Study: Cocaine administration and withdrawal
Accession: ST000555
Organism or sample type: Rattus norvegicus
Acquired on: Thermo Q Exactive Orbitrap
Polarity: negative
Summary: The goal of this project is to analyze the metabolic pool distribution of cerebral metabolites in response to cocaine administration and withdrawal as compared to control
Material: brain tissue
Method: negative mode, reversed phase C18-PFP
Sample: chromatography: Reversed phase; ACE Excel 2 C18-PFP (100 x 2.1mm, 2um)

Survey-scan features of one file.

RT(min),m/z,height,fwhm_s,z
5.08,443.2,6.7e3,6,-
5.08,405.3,6.4e3,4,-
5.08,349.2,6.3e3,6,-
5.08,572.8,6.3e3,2,-
5.08,611.5,5.9e3,2,-
5.08,468.4,5.5e3,6,-
5.08,361.0,2.5e4,2,1
5.08,370.4,8.9e3,3,-
5.08,958.6,7.8e3,4,-
5.08,366.4,7.5e3,4,-
5.08,633.3,6.6e3,4,-
5.08,621.2,6.1e3,6,-
5.08,999.0,5.9e3,4,-
5.08,727.5,5.3e3,5,-
5.09,145.0,1.6e4,14,-
5.09,830.9,1.2e4,4,1
5.09,956.2,9.3e3,6,-
5.09,901.4,8.9e3,4,-
5.09,655.4,6.7e3,3,-
5.09,419.2,6.5e3,5,-
5.09,437.2,6.3e3,5,-
5.09,490.3,5.6e3,3,-
5.09,913.4,5.2e3,4,-
5.09,960.6,5.1e3,4,-
5.10,209.2,1.9e4,2,-
5.10,479.2,1.7e4,3,1
5.10,958.0,1.4e4,2,-
5.10,184.1,1.4e4,103,-
5.10,632.9,7.9e3,3,-
5.10,500.4,5.6e3,5,-
5.10,665.2,5.6e3,6,-
5.10,946.4,5.2e3,5,-
5.10,528.3,5.1e3,11,-
5.11,265.3,1.9e4,3,-
5.11,382.3,1.4e4,2,-
5.11,367.3,1.3e4,3,-
5.11,980.9,1.1e4,2,1
5.11,939.2,8.2e3,5,-
5.11,863.4,7.1e3,9,-
5.11,911.4,5.6e3,5,-
5.11,579.4,5.3e3,4,-
5.11,325.2,1.9e4,3,-
5.11,701.3,1.2e4,5,-
5.11,678.6,8.9e3,3,-
5.11,892.8,8.0e3,3,-
5.11,336.6,7.4e3,3,-
5.11,363.2,7.1e3,14,-
5.11,609.5,6.6e3,8,-
5.11,959.7,6.6e3,4,-
5.11,819.3,6.2e3,4,1
5.11,894.3,5.4e3,10,-
5.11,728.7,5.3e3,3,-
5.12,301.1,2.1e4,3,1
5.12,900.6,1.5e4,2,-
5.12,611.3,9.1e3,4,-
5.12,724.7,7.3e3,3,1
5.12,466.6,7.0e3,3,-
5.12,915.1,6.6e3,3,-
5.12,975.7,6.4e3,5,-
5.12,384.3,6.0e3,4,-
5.12,746.1,5.2e3,6,-
5.13,329.3,2.7e4,3,-
5.13,463.2,2.0e4,3,-
5.13,703.2,1.2e4,2,-
5.13,868.3,1.2e4,4,-
5.13,764.2,7.6e3,3,-
5.13,722.3,6.9e3,6,-
5.13,691.5,6.0e3,3,-
5.13,726.3,6.0e3,3,-
5.13,796.7,5.7e3,3,-
5.13,526.3,5.5e3,11,-
5.13,589.4,5.4e3,4,-
5.13,529.5,5.3e3,4,-
5.13,745.3,5.3e3,3,-
5.13,508.3,5.2e3,7,-
5.13,963.6,5.2e3,3,-
5.13,909.6,5.2e3,3,-
5.13,498.3,4.5e4,2,1
5.13,337.3,2.1e4,2,1
5.13,288.1,1.8e4,2,-
5.13,233.2,1.8e4,2,-
5.13,417.2,1.6e4,2,-
5.13,870.7,1.4e4,4,-
5.13,888.3,1.2e4,5,-
5.13,400.4,1.2e4,3,-
5.13,447.5,9.6e3,2,-
5.13,467.5,7.3e3,3,-
5.13,859.5,7.2e3,3,-
5.13,604.8,5.2e3,3,-
5.13,924.4,5.2e3,6,-
5.14,679.4,3.3e4,2,1
5.14,290.2,2.9e4,2,-
5.14,492.9,2.2e4,2,-
5.14,740.6,2.0e4,2,-
5.14,701.0,1.5e4,3,1
5.14,311.2,1.5e4,3,-
5.14,263.2,1.4e4,5,-
5.14,430.3,1.3e4,5,-
5.14,951.3,1.1e4,4,-
5.14,997.1,1.1e4,2,-
5.14,762.2,1.1e4,1,-
5.14,851.1,9.8e3,2,-
5.14,354.3,6.9e3,3,-
5.15,514.2,9.6e3,2,-
5.15,742.4,9.2e3,6,-
5.15,460.3,7.7e3,8,-
5.15,456.5,7.1e3,6,-
5.15,416.3,6.6e3,10,-
5.15,805.9,5.7e3,2,-
5.15,267.2,4.0e4,2,-
5.15,457.4,2.7e4,2,1
5.15,235.3,1.8e4,2,-
5.15,784.3,9.2e3,2,-
5.15,506.5,8.5e3,4,-
5.15,437.0,8.0e3,4,-
5.15,728.0,7.0e3,5,-
5.15,484.5,6.9e3,8,-
5.15,389.1,6.8e3,5,-
5.15,236.3,5.3e3,4,-
5.16,496.3,2.9e4,2,1
5.16,402.3,2.3e4,2,-
5.16,848.1,1.9e4,5,-
5.16,475.2,1.8e4,2,1
5.16,517.0,1.3e4,3,-
5.16,767.2,1.1e4,3,-
5.16,895.8,1.0e4,3,-
5.16,563.5,1.0e4,5,-
5.16,87.1,8.3e3,4,-
5.16,972.5,8.0e3,3,-
5.16,898.3,7.5e3,5,-
5.16,427.2,7.2e3,5,-
5.16,739.4,6.8e3,5,-
5.16,322.3,6.7e3,3,-
5.16,677.2,6.6e3,9,-
5.16,620.5,6.5e3,4,-
5.16,483.4,6.1e3,9,-
5.16,394.9,5.9e3,3,-
5.16,553.2,5.7e3,3,-
5.16,374.3,5.6e3,5,-
5.16,151.1,5.5e3,7,-
5.16,712.5,5.1e3,6,-
5.17,292.4,3.3e4,2,-
5.17,381.3,2.6e4,3,-
5.17,955.2,2.5e4,2,-
5.17,399.2,2.4e4,2,-
5.17,398.2,2.0e4,5,-
5.17,385.2,1.6e4,3,-
5.17,101.0,1.4e4,109,-
5.17,343.3,1.3e4,5,-
5.17,469.3,1.2e4,3,-
5.17,167.1,1.1e4,3,-
5.17,453.3,1.0e4,7,-
5.17,578.4,9.9e3,2,-
5.17,976.5,9.6e3,7,-
5.17,838.6,9.4e3,2,-
5.17,542.3,8.7e3,8,-
5.17,639.3,6.9e3,4,-
5.17,420.2,6.8e3,5,-
5.17,507.4,6.6e3,1,-
5.17,585.0,6.5e3,3,-
5.17,231.2,6.3e3,5,-
5.17,984.0,6.0e3,10,-
5.17,600.4,5.9e3,2,-
5.17,907.6,5.3e3,3,-
5.17,705.2,3.2e4,2,-
5.17,264.3,1.3e4,2,-
5.17,315.2,1.2e4,6,-
5.17,856.3,1.1e4,4,-
5.17,920.3,1.0e4,2,1
5.17,463.3,1.0e4,3,-
5.17,729.2,8.9e3,2,-
5.17,837.4,8.5e3,3,-
5.17,545.0,7.6e3,4,-
5.17,748.4,7.4e3,3,-
5.17,751.8,7.3e3,3,-
5.17,169.1,6.9e3,4,-
5.17,181.1,5.0e3,13,-
5.18,964.7,2.7e4,2,-
5.18,727.1,2.6e4,2,-
5.18,811.8,2.5e4,2,-
5.18,847.3,2.0e4,5,-
5.18,903.5,1.6e4,4,-
5.18,901.6,1.5e4,3,-
5.18,384.5,1.5e4,1,-
5.18,766.2,1.3e4,2,-
5.18,958.9,1.3e4,8,-
5.18,862.5,1.2e4,4,-
5.18,763.1,9.6e3,7,-
5.18,335.5,9.2e3,2,-
5.18,918.0,8.3e3,4,-
5.18,477.4,5.7e3,3,-
5.19,263.2,3.8e4,2,-
5.19,285.3,3.0e4,2,-
5.19,862.2,2.3e4,4,-
5.19,427.7,1.9e4,2,-
5.19,291.2,1.8e4,2,-
5.19,115.0,1.5e4,88,-
5.19,910.4,1.2e4,4,-
5.19,832.9,1.0e4,3,-
5.19,955.8,8.1e3,4,-
5.19,649.5,8.0e3,3,-
5.19,390.4,6.4e3,3,-
5.19,424.3,6.2e3,2,-
5.19,908.4,6.1e3,5,-
5.19,324.2,6.0e3,3,-
5.19,433.3,2.1e4,2,-
5.19,370.3,2.1e4,2,-
5.19,417.1,1.6e4,2,-
5.19,859.2,1.6e4,3,-
5.19,824.7,1.5e4,2,-
5.19,357.4,1.1e4,3,-
5.19,161.0,6.9e3,2,-
5.19,443.3,6.5e3,4,-
5.19,440.5,6.4e3,2,-
5.20,944.6,1.7e4,3,-
5.20,415.1,1.6e4,5,-
5.20,957.7,1.5e4,2,-
5.20,395.3,9.9e3,2,-
5.20,830.4,9.5e3,4,-
5.20,993.1,9.4e3,3,-
5.20,914.2,8.5e3,4,-
5.20,904.4,8.4e3,3,-
5.20,93.1,7.1e3,2,-
5.20,932.2,6.9e3,7,-
5.20,167.0,6.4e3,6,-
5.20,883.3,6.4e3,2,-
5.20,949.4,6.1e3,8,-
5.21,294.6,2.6e4,2,-
5.21,890.1,1.9e4,2,-
5.21,387.1,1.6e4,2,-
5.21,869.9,1.4e4,2,-
5.21,648.6,1.2e4,2,-
5.21,541.3,1.2e4,2,-
5.21,436.4,9.2e3,3,-
5.21,743.3,8.4e3,4,-
5.21,410.2,8.1e3,4,-
5.21,821.5,6.8e3,7,-
5.21,867.4,5.9e3,3,-
5.21,243.3,2.7e4,3,-
5.21,461.3,1.7e4,2,-
5.21,970.7,1.5e4,2,-
5.21,565.2,9.9e3,2,-
5.21,428.3,8.0e3,3,-
5.21,972.3,7.5e3,3,-
5.21,195.2,6.6e3,2,-
5.21,761.7,6.2e3,2,-
5.21,688.3,5.6e3,4,-
5.21,376.3,5.4e3,4,-
5.22,457.5,3.6e4,1,-
5.22,356.9,2.8e4,2,-
5.22,339.4,2.6e4,7,-
5.22,403.3,2.4e4,2,-
5.22,306.3,2.2e4,2,-
5.22,358.2,1.9e4,1,-
5.22,618.7,1.5e4,4,-
5.22,389.5,1.1e4,4,-
5.22,481.4,1.0e4,7,-
5.22,418.2,9.7e3,6,-
5.22,979.8,9.6e3,4,-
5.22,429.4,9.3e3,2,-
5.22,278.3,9.1e3,2,-
5.22,585.3,6.4e3,3,-
5.22,943.4,6.4e3,3,-
5.22,109.0,5.8e3,2,-
5.22,526.4,5.6e3,3,-
5.22,962.0,5.1e3,2,-
5.23,685.4,4.6e4,2,-
5.23,452.0,4.2e4,2,-
5.23,450.4,4.0e4,3,-
5.23,381.2,3.3e4,3,-
5.23,307.2,2.3e4,3,-
5.23,365.3,2.3e4,3,-
5.23,337.7,1.3e4,3,-
5.23,366.3,1.2e4,1,-
5.23,996.7,9.8e3,4,-
5.23,562.9,6.2e3,2,-
5.23,531.4,6.0e3,9,-
5.23,546.9,4.4e4,4,1
5.23,810.6,2.8e4,2,-
5.23,857.5,2.2e4,3,-
5.23,522.9,2.2e4,3,1
5.23,371.2,2.1e4,4,1
5.23,695.2,2.1e4,2,-
5.23,953.8,2.0e4,2,-
5.23,522.3,2.0e4,2,-
5.23,831.8,1.8e4,2,-
5.23,868.3,1.8e4,3,-
5.23,340.5,1.7e4,6,-
5.23,566.3,1.7e4,4,1
5.23,637.0,1.6e4,2,-
5.23,434.6,1.5e4,3,-
5.23,173.0,1.3e4,3,-
5.23,535.6,1.3e4,2,-
5.23,717.9,1.3e4,2,-
5.23,493.3,1.2e4,3,-
5.23,840.5,1.0e4,3,-
5.23,909.6,9.9e3,4,-
5.23,412.6,9.4e3,3,-
5.23,753.6,8.8e3,3,-
5.23,710.7,8.4e3,4,-
5.23,700.6,8.0e3,4,-
5.23,527.4,7.5e3,3,-
5.23,159.1,7.4e3,7,-
5.23,165.1,6.9e3,2,-
5.23,137.1,6.0e3,5,-
5.23,979.1,5.9e3,3,-
5.23,105.1,5.8e3,4,-
5.23,865.5,5.4e3,3,-
5.23,796.8,5.2e3,3,-
5.24,326.1,3.6e4,2,-
5.24,546.5,3.5e4,4,-
5.24,845.7,3.0e4,3,-
5.24,536.4,2.5e4,3,-
5.24,665.2,2.0e4,2,-
5.24,364.5,1.9e4,3,-
5.24,382.0,1.9e4,2,-
5.24,473.4,1.9e4,4,-
5.24,537.1,1.8e4,2,-
5.24,965.5,1.6e4,2,-
5.24,456.4,1.4e4,3,-
5.24,895.3,1.4e4,4,-
5.24,246.2,1.3e4,3,-
5.24,654.3,1.2e4,1,-
5.24,485.4,1.2e4,2,-
5.24,851.5,1.1e4,4,-
5.24,516.6,1.1e4,3,-
5.24,677.5,1.1e4,3,-
5.24,828.7,9.8e3,3,-
5.24,715.5,9.3e3,3,-
5.24,702.2,9.2e3,4,-
5.24,219.2,9.2e3,5,-
5.24,153.2,8.2e3,2,-
5.24,508.8,7.7e3,4,-
5.24,577.4,6.6e3,4,-
5.24,344.2,6.5e3,1,-
5.24,697.0,6.2e3,2,-
5.24,711.5,6.2e3,6,-
5.24,994.4,5.8e3,5,-
5.24,801.4,5.2e3,3,-
5.25,644.7,4.2e4,6,-
5.25,464.6,3.8e4,3,1
5.25,645.8,3.6e4,3,-
5.25,258.3,3.4e4,3,-
5.25,632.8,3.2e4,3,-
5.25,392.4,3.0e4,2,-
5.25,321.4,2.9e4,2,-
5.25,656.1,2.8e4,2,-
5.25,686.7,2.1e4,2,-
5.25,356.4,2.0e4,4,-
5.25,893.9,2.0e4,2,-
5.25,425.0,1.9e4,4,-
5.25,171.1,1.9e4,2,-
5.25,895.9,1.9e4,3,-
5.25,329.4,1.5e4,3,-
5.25,486.7,1.5e4,4,-
5.25,443.1,1.4e4,2,-
5.25,421.3,1.3e4,2,-
5.25,745.0,1.3e4,3,-
5.25,377.2,1.3e4,2,-
5.25,437.4,1.3e4,5,-
5.25,898.0,1.2e4,2,-
5.25,623.5,1.2e4,3,-
5.25,515.1,1.2e4,4,-
5.25,205.1,1.1e4,2,-
5.25,478.2,1.1e4,3,-
5.25,762.5,9.5e3,3,-
5.25,407.4,9.5e3,4,-
5.25,987.4,7.9e3,3,-
5.25,342.1,7.8e3,4,-
5.25,812.9,7.7e3,6,-
5.25,135.0,7.5e3,3,-
5.25,622.4,7.5e3,4,-
5.25,613.5,7.0e3,3,-
5.25,791.0,5.9e3,3,-
5.25,597.0,5.8e3,5,1
5.25,317.3,3.4e4,2,-
5.25,488.5,1.8e4,4,-
5.25,568.4,1.6e4,3,-
5.25,425.4,1.6e4,2,-
5.25,942.7,1.5e4,3,-
5.25,732.1,1.4e4,3,-
5.25,402.3,1.2e4,2,-
5.25,978.0,1.1e4,2,-
5.25,914.5,1.1e4,3,-
5.25,396.4,8.7e3,3,-
5.25,555.3,7.0e3,2,-
5.26,860.2,4.3e4,3,-
5.26,849.2,3.2e4,3,1
5.26,446.4,2.9e4,5,-
5.26,524.7,2.3e4,2,-
5.26,825.8,1.7e4,4,-
5.26,846.6,1.7e4,4,-
5.26,916.3,1.7e4,4,-
5.26,956.8,1.5e4,4,-
5.26,87.1,1.1e4,3,-
5.26,499.3,8.3e3,3,-
5.26,628.2,5.5e3,3,-
5.27,641.3,1.7e4,4,-
5.27,892.4,1.3e4,6,-
5.27,822.8,1.1e4,4,1
